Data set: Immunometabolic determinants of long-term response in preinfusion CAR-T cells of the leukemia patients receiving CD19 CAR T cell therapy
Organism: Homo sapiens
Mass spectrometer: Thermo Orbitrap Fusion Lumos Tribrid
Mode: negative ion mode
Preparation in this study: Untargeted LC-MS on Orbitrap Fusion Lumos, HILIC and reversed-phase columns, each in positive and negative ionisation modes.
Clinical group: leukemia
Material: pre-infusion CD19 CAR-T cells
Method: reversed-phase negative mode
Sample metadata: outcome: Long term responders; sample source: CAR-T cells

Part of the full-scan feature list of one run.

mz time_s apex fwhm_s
202.0580 90 2.8e5 4
202.0963 90 2.4e5 8
284.9637 90 2.3e5 5
201.6841 90 1.6e5 10
127.0151 90 1.2e5 39
250.9839 90 1.0e5 5
207.0439 90 2.6e5 3
394.1739 90 2.4e5 4
136.8919 90 1.6e5 5
427.2920 90 1.6e5 3
122.8943 90 1.5e5 3
351.1767 90 1.4e5 3
473.2975 90 1.3e5 3
260.0235 90 1.2e5 5
338.1397 90 1.0e5 4
304.1786 90 9.7e4 3
416.1560 90 9.6e4 4
420.0988 90 9.6e4 4
143.9098 90 9.5e4 4
400.1398 90 8.9e4 4
501.0707 90 8.7e4 4
341.1478 90 8.4e4 4
302.1628 90 8.0e4 3
103.9203 90 8.0e4 3
224.0468 90 6.1e4 4
353.1721 90 6.0e4 3
343.1440 90 5.4e4 3
124.8913 90 5.3e4 5
604.0645 90 4.7e4 3
214.0183 90 4.5e4 5
141.9127 91 2.9e5 4
269.0446 91 2.8e5 5
114.9342 91 2.3e5 2
225.0546 91 2.2e5 3
215.0257 91 1.2e5 3
132.9236 91 1.1e5 6
216.8539 91 1.1e5 21
124.1221 91 8.6e4 5
321.0162 91 6.5e4 6
162.8937 91 6.0e4 85
310.9873 91 5.9e4 5
135.8950 91 5.7e4 5
261.0126 91 5.1e4 4
408.9626 91 4.7e4 6
340.9749 91 4.4e4 7
286.9607 92 2.2e5 5
144.9236 92 1.9e5 12
248.9870 92 1.6e5 5
100.9337 92 1.5e5 4
259.0158 92 1.5e5 5
288.9579 92 8.0e4 5
315.0504 92 7.8e4 5
406.1271 92 4.9e4 4
202.4756 92 1.0e5 5
112.9993 93 2.5e5 6
118.9269 93 1.8e5 7
482.1025 93 1.2e5 5
202.0994 93 1.3e5 5
129.0195 93 8.3e4 26
226.9786 95 2.9e5 3
283.8560 95 2.5e5 5
285.8530 95 1.6e5 5
212.9108 95 1.1e5 4
309.9012 95 9.7e4 3
231.8849 95 9.2e4 6
808.3126 95 9.1e4 9
180.9733 95 8.0e4 5
271.8318 95 6.9e4 4
213.9185 95 6.4e4 5
257.8578 95 6.1e4 4
384.9356 95 6.1e4 3
184.9164 95 5.3e4 19
201.9989 95 5.3e4 9
361.8725 95 4.9e4 3
136.8947 95 4.8e4 5
353.8405 96 2.1e5 3
202.4722 96 8.9e4 5
303.9136 96 8.0e4 3
116.0354 96 6.4e4 29
255.8610 96 6.0e4 4
371.9010 96 5.0e4 6
429.8595 96 4.9e4 3
293.8848 96 4.8e4 5
181.8379 96 4.5e4 5
275.9185 96 5.9e4 4
201.8036 97 9.8e4 8
202.0997 98 2.1e5 4
201.6831 98 1.6e5 2
202.4725 98 1.4e5 2
715.1018 99 2.0e5 3
444.0330 99 1.7e5 4
199.0384 99 1.5e5 5
368.0377 99 5.6e4 4
470.9209 99 5.3e4 4
437.9508 99 4.7e4 4
114.9341 100 2.3e5 10
434.9442 100 1.8e5 3
512.9604 100 1.8e5 3
466.0148 100 1.7e5 4
485.9739 100 1.6e5 4
482.0309 100 8.6e4 4
746.0313 100 7.6e4 3
502.9318 100 7.0e4 4
561.9006 100 6.1e4 3
496.9444 100 6.0e4 3
442.9777 100 5.7e4 2
580.9480 100 5.3e4 3
436.0256 100 5.3e4 3
516.9036 100 5.0e4 4
356.0898 100 4.6e4 4
209.8335 101 3.2e5 6
161.8501 101 1.2e5 6
111.0201 101 1.0e5 9
251.8223 101 6.7e4 28
203.8431 101 5.3e4 11
112.9991 102 2.1e5 6
193.8161 102 8.1e4 28
201.6835 102 1.4e5 3
121.0296 102 6.9e4 26
159.8604 104 3.2e5 6
114.9343 104 2.7e5 4
118.9270 104 2.0e5 10
202.0570 104 1.8e5 6
255.8225 104 1.2e5 5
257.8194 104 1.2e5 5
122.8943 104 1.1e5 5
202.1023 104 9.5e4 7
225.9154 104 8.4e4 5
116.9322 104 7.7e4 21
219.8457 104 7.0e4 23
141.9127 104 5.3e4 7
129.8674 104 5.3e4 17
161.8574 104 5.2e4 5
132.8680 104 5.2e4 48
418.8624 104 5.1e4 5
134.8655 104 4.3e4 20
223.9182 104 2.2e5 5
146.9833 104 1.9e5 4
178.9207 104 1.3e5 4
208.9832 104 1.1e5 5
239.9131 104 1.1e5 5
259.8719 104 1.0e5 5
189.9575 104 6.1e4 5
211.8939 104 5.3e4 3
243.9682 105 2.7e5 3
112.9993 105 2.0e5 2
201.0400 105 1.9e5 3
188.9497 105 1.8e5 5
144.9596 105 9.3e4 5
228.9424 105 8.1e4 4
217.8832 105 7.1e4 4
148.9804 105 6.6e4 3
190.9499 105 5.0e4 5
121.0446 105 8.5e4 7
173.9629 105 6.8e4 3
350.8749 105 6.0e4 5
367.9429 105 4.4e4 4
115.9209 106 2.5e5 10
202.0562 106 1.3e5 11
202.4750 106 1.0e5 4
202.1057 106 6.1e4 7
202.0994 106 1.4e5 3
506.9734 107 5.1e4 7
384.0331 108 1.6e5 7
174.0411 108 5.4e4 5
461.9763 109 1.3e5 7
460.9681 109 5.6e4 6
112.9994 110 2.2e5 6
202.0470 110 6.2e4 15
202.0384 113 5.8e4 9
188.9134 113 6.3e4 21
102.9489 113 5.4e4 29
352.8540 114 3.0e5 15
146.9388 114 2.9e5 29
261.8511 114 2.6e5 22
112.9994 114 2.3e5 5
135.9022 114 2.2e5 20
115.9209 114 2.1e5 9
241.8922 114 2.1e5 27
161.8502 114 1.5e5 14
233.9310 114 1.3e5 22
163.8472 114 1.2e5 14
231.9318 114 1.1e5 33
129.9365 114 1.1e5 22
219.8627 114 9.2e4 14
119.9077 114 8.9e4 17
369.0222 114 8.6e4 5
309.8568 114 7.5e4 14
137.8992 114 7.2e4 22
189.8708 114 7.0e4 14
199.9006 114 6.7e4 15
410.8128 114 6.2e4 13
229.8746 114 5.8e4 15
329.8388 114 5.8e4 15
446.9651 114 5.5e4 5
445.9572 114 5.4e4 5
223.9021 114 5.4e4 15
116.9333 114 5.2e4 10
179.9365 114 5.2e4 22
203.8431 114 5.0e4 14
101.9412 114 5.0e4 22
118.9270 114 1.6e5 8
420.8415 114 1.3e5 14
307.8563 114 1.2e5 14
342.8253 114 9.7e4 15
239.9032 114 8.2e4 15
306.0768 114 5.4e4 5
213.8733 114 5.2e4 14
285.9090 114 4.7e4 15
488.8289 114 4.7e4 13
129.0196 115 8.0e4 13
147.0302 115 5.2e4 6
121.0297 116 6.3e4 51
114.9342 117 2.1e5 2
173.9264 117 1.3e5 22
163.8977 117 8.4e4 23
371.9012 117 4.6e4 14
112.9994 118 2.1e5 2
146.9236 118 8.4e4 23
135.0312 118 4.5e4 2
135.9023 119 1.4e5 2
114.0274 120 1.6e5 3
112.0152 121 1.4e5 2
155.8662 121 4.6e4 4
165.9878 121 3.1e5 7
361.9502 121 2.8e5 9
345.9342 121 2.4e5 8
123.9467 121 2.4e5 5
114.9343 121 2.1e5 19
100.9339 121 1.5e5 12
118.9272 121 1.4e5 6
294.9644 121 1.3e5 3
161.9929 121 1.2e5 7
239.9437 121 8.5e4 7
271.9546 121 8.0e4 9
151.9639 121 6.3e4 7
315.0046 121 6.1e4 8
274.9861 121 5.1e4 8
383.8593 121 4.9e4 5
318.9529 121 4.7e4 9
316.9527 122 3.3e5 7
247.9570 122 3.2e5 7
285.9307 122 2.3e5 7
487.9736 122 2.2e5 7
112.9996 122 2.1e5 5
265.9675 122 1.8e5 7
285.0149 122 1.5e5 8
132.9238 122 1.3e5 21
202.1024 122 1.1e5 7
253.0041 122 1.1e5 7
532.8979 122 1.1e5 6
372.4394 122 9.4e4 6
563.9685 122 9.0e4 6
519.9086 122 8.2e4 7
554.8797 122 5.9e4 7
587.8985 122 5.7e4 7
160.9850 122 5.4e4 8
246.9594 122 5.1e4 6
135.8952 122 5.0e4 8
281.9385 122 4.7e4 8
394.8899 122 4.5e4 5
132.0386 122 1.5e5 3
128.0355 122 1.1e5 15
131.0352 122 9.6e4 38
133.0447 122 7.6e4 3
337.9525 122 5.9e4 8
284.9416 122 5.5e4 7
307.0230 122 4.9e4 6
291.9673 123 3.1e5 7
115.9210 123 3.1e5 6
177.0349 123 2.9e5 6
217.0272 123 2.9e5 7
662.0444 123 2.3e5 5
176.0286 123 1.9e5 6
684.0265 123 1.9e5 3
426.0234 123 1.7e5 7
263.0329 123 1.6e5 7
159.9772 123 1.4e5 7
189.9809 123 1.4e5 6
565.9167 123 1.2e5 4
202.1057 123 1.2e5 3
103.9206 123 1.1e5 5
277.9680 123 1.0e5 7
133.9978 123 1.0e5 7
129.0197 123 9.8e4 4
541.9866 123 9.7e4 6
187.9730 123 9.4e4 6
363.0359 123 9.3e4 6
457.0443 123 9.2e4 6
463.9961 123 8.1e4 6
631.1151 123 7.8e4 4
422.0017 123 7.7e4 6
464.9850 123 7.6e4 3
207.9533 123 7.1e4 6
481.4568 123 7.1e4 6
534.9873 123 6.7e4 6
440.0156 123 6.1e4 6
232.9704 123 5.8e4 6
194.6703 123 5.7e4 4
337.9859 123 5.7e4 5
149.9928 123 5.6e4 8
322.9251 123 5.0e4 6
425.9994 123 4.7e4 4
596.8467 123 4.5e4 7
278.9982 123 4.4e4 7
435.0620 124 3.2e5 6
443.0033 124 2.7e5 5
518.9030 124 2.5e5 7
692.9742 124 2.4e5 3
144.9906 124 2.3e5 4
202.4731 124 2.2e5 4
447.0179 124 2.0e5 6
543.9350 124 1.9e5 6
292.0136 124 1.7e5 4
151.0555 124 1.7e5 6
470.4653 124 1.7e5 4
400.0197 124 1.7e5 3
201.6830 124 1.6e5 7
714.9562 124 1.4e5 5
111.0091 124 1.3e5 3
136.8921 124 1.2e5 8
412.0737 124 1.1e5 5
594.8982 124 1.1e5 6
469.0000 124 1.0e5 5
499.9295 124 9.5e4 6
513.0055 124 8.4e4 5
204.9740 124 7.8e4 7
494.9261 124 6.9e4 6
419.9339 124 6.7e4 4
736.9384 124 6.5e4 4
266.0342 124 6.1e4 6
248.9647 124 5.9e4 7
640.0625 124 5.8e4 4
186.9861 124 5.8e4 6
525.9243 124 5.7e4 6
695.9815 124 5.6e4 3
706.0082 124 5.3e4 3
717.9646 124 5.3e4 3
435.0151 124 5.3e4 6
221.9772 124 5.2e4 7
429.0452 124 5.0e4 3
195.4203 124 5.0e4 4
256.9725 124 5.0e4 6
932.9900 124 4.8e4 4
106.9440 124 4.5e4 9
408.9414 124 4.5e4 4
585.9501 124 4.4e4 7
202.0962 124 2.2e5 7
202.4763 124 1.2e5 7
201.3522 124 7.7e4 7
202.0581 125 2.8e5 6
201.0718 125 6.2e4 7
178.2936 125 5.6e4 5
289.9682 125 1.4e5 8
111.0202 125 1.1e5 48
137.0359 125 6.5e4 68
184.9552 125 4.6e4 6
111.0091 126 1.5e5 3
292.9563 126 1.2e5 7
409.0549 126 1.1e5 6
295.9669 126 9.2e4 8
461.9667 126 8.0e4 6
440.9886 126 5.7e4 5
202.0550 126 3.1e5 7
115.9210 126 2.8e5 14
289.9374 126 2.8e5 5
393.8879 126 2.4e5 9
438.8852 126 1.5e5 6
319.9106 126 1.2e5 7
122.8945 126 1.1e5 12
321.9076 126 7.1e4 5
349.8976 126 5.2e4 10
492.8962 126 4.7e4 6
202.0995 127 2.8e5 8
127.0152 127 1.2e5 15
202.0384 127 1.1e5 6
350.9052 127 8.0e4 6
506.8723 127 7.4e4 8
153.8690 127 7.1e4 6
257.8195 128 6.6e4 5
255.8226 128 6.5e4 5
129.9366 129 9.6e4 6
118.9271 130 1.4e5 15
219.8456 130 5.9e4 32
125.8734 130 2.2e5 3
180.8999 131 8.7e4 32
125.8733 133 3.2e5 10
261.8511 133 2.3e5 30
209.8335 133 2.3e5 29
157.8633 133 2.1e5 29
127.8704 133 2.0e5 11
227.8945 133 1.9e5 31
197.9034 133 1.5e5 31
135.9022 133 1.5e5 7
233.9309 133 1.5e5 31
241.8922 133 1.5e5 30
160.8423 133 1.4e5 30
159.8603 133 1.4e5 28
162.8394 133 1.3e5 30
198.9375 133 1.1e5 35
